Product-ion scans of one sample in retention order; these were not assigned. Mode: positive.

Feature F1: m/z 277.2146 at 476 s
strong (>30%): 149.0231
medium (5-30%): 51.9315 104.0654 108.0534 115.0549 117.0723 121.0285 123.0644 134.0547 139.8495 143.0697 147.1140 149.0954 149.1585 150.0303 166.0814 173.1359 178.0782 179.0873 197.0451 203.0903 205.1010 209.0746 218.1076 233.1391 251.1552 257.2692 275.2304

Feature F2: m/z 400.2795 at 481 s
strong (>30%): 400.2794
medium (5-30%): 176.0650 299.1864 311.2885
weak (<5%): 95.0854 99.0810 117.8847 149.1294 156.0688 164.9203 185.0230 200.1632 201.0811 219.1767 223.8662 233.0745 236.9060 272.1522 281.1765 294.2237 296.2940 305.2295 335.2241 359.1677 381.3785 384.3268 398.3035 398.4728

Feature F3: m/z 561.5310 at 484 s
strong (>30%): 292.2610
medium (5-30%): 291.0849 293.2066 293.2611 294.2647 295.2018 317.1969 520.2729 559.4134
weak (<5%): 91.9767 123.1151 136.0554 149.1367 164.9280 176.1044 177.0501 220.9372 285.1428 289.1379 293.3057 327.2466 335.1841 336.1821 343.2167 366.9935 434.2578 459.2859 559.3776

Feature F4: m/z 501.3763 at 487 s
strong (>30%): 501.3753
medium (5-30%): 141.0867 149.1321 152.1061 161.1311 165.1300 204.1886 226.9569 242.9043 246.1340 259.0200 278.1176 278.9171 299.1790 299.9669 300.8800 301.1421 311.1313 321.1266 326.0830 358.2835 386.3450 390.3055 395.2261 444.2912 463.3685 498.3052 499.2838

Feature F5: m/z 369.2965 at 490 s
strong (>30%): 369.2957
medium (5-30%): 123.1218 133.0989 135.1179 161.0930 171.0549 176.0648 179.0368 184.2073 184.8852 191.0775 199.0454 241.1164 247.9490 269.1369 272.9727 293.1608 295.1520 296.2014 297.2629 302.1671 311.1062 317.2018 324.3325 327.2273 328.2346 341.4071 367.1541

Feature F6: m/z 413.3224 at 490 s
strong (>30%): 299.2565 413.3207
medium (5-30%): 84.0780 97.1023 120.0813 129.0979 153.0931 155.0053 158.9981 169.1622 173.0121 173.0967 222.1622 225.1262 241.9815 253.0776 257.2087 300.2601 301.1172 320.2930 327.2225 336.7728 340.1227 350.1530 357.2302 385.9225 411.3059 411.4714

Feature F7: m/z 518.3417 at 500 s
strong (>30%): 518.3378
medium (5-30%): 90.9765 109.0974 119.0839 131.0724 139.0818 145.1207 191.1461 199.0706 201.1008 243.0991 251.0828 293.2152 321.1973 358.1813 361.7833 363.1667 375.2038 411.2481 424.3192 425.7947 445.2631 447.2620 495.9731 515.3866 515.7236 516.3615 516.4047

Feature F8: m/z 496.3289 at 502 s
strong (>30%): 496.3303
medium (5-30%): 101.0957 119.9506 137.0730 172.0783 187.8896 189.0850 189.1451 205.1951 246.1774 266.1548 301.1383 323.9037 325.2180 333.2290 354.2719 355.1443 358.2756 385.1693 385.2473 387.2594 405.9962 414.3095 436.8260 439.8060 441.2100 448.7265 493.2892

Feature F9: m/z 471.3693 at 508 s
strong (>30%): 471.3689
medium (5-30%): 112.1301 132.9901 136.0666 140.0719 161.0365 162.1003 179.0013 205.0604 214.0152 218.9450 243.1324 251.0488 301.2219 307.1062 337.1081 337.9334 342.2006 346.2392 355.2599 365.1637 377.2279 382.3339 396.2298 415.3055 427.2997 433.2021 456.3681

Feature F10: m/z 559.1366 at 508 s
strong (>30%): 559.1352
medium (5-30%): 299.0579 301.2146
weak (<5%): 167.0580 203.1377 223.0648 224.0649 225.0480 226.0490 227.0442 228.0446 245.1172 261.1540 271.1424 281.0549 287.0138 289.1643 301.0595 302.0581 302.2175 325.0024 353.0303 357.0721 358.0745 402.3312 421.2373 519.2567 547.8625

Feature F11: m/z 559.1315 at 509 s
strong (>30%): 559.1320
medium (5-30%): 285.0097 301.2106 302.2146
weak (<5%): 102.0475 133.0870 137.1359 147.1142 166.0893 223.0676 225.0476 255.0551 272.9927 283.0456 287.0073 288.0137 293.2224 299.0635 300.0544 303.2119 357.0667 358.0744 359.0640 423.3539 429.1573 430.2947 499.7573 555.1453

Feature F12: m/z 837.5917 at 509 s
strong (>30%): 837.5887
medium (5-30%): 537.4828
weak (<5%): 89.0622 164.9256 177.1138 189.1508 199.1298 215.1664 244.0860 256.8903 286.2621 321.2119 409.2797 411.2728 422.1032 456.1562 483.2704 502.9889 505.4306 546.9230 603.5430 728.1485 729.0392 767.4846 768.4746 782.5788 792.3634 816.4934

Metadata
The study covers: Staphylococcus aureus, Staphylococcus haemolyticus, Acinetobacter pittii, Pantoea conspicua
Mass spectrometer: maXis
Material: bacterial isolate extract
Method: C18 reversed phase, positive mode, maXis Impact
Extract: 50% methanol
Dataset: Metabolome vs Metagenome Project
